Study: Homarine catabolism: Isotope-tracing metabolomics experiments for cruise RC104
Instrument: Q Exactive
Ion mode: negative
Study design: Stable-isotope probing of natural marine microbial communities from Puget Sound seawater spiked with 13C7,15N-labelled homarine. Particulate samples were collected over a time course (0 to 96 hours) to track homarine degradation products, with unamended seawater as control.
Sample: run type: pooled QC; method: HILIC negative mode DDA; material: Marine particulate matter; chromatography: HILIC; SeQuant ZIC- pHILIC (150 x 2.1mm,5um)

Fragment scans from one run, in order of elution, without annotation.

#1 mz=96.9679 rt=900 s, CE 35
79.9561=999

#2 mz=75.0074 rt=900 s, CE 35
59.9660=999

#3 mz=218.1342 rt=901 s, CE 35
138.9364=647
137.9397=999
136.9390=288
98.9546=74
96.9588=124

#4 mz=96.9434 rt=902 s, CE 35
79.9561=999

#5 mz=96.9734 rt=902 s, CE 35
79.9561=999

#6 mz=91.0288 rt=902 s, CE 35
91.0288=999
74.9895=414
65.0736=24
64.0180=53
59.9661=56
50.0024=260

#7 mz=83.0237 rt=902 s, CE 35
83.0238=999
65.0132=10
56.0003=6

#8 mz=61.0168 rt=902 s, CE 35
60.9918=999

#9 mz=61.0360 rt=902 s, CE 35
60.9918=999

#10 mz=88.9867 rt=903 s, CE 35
88.9867=628
64.9805=79
60.9918=999
59.9576=96

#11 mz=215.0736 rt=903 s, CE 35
215.0735=999
172.0031=9
171.0191=11
159.0108=25
158.0074=22
149.1155=116
147.0997=68
144.0080=46
143.9996=54
142.9961=30
139.0419=15
138.0383=22
93.0526=35
92.0493=22
66.9648=223
65.9570=91

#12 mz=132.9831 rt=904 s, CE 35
132.9832=999
130.0746=11
115.0022=24
114.9718=10
106.0398=56
105.0445=15
93.0001=143
92.0323=13
92.0240=14
91.0288=39
83.0025=11
82.0399=13
74.9925=101
74.9896=22
71.0126=13
67.0290=21
65.0132=45
61.9689=9
59.0291=11
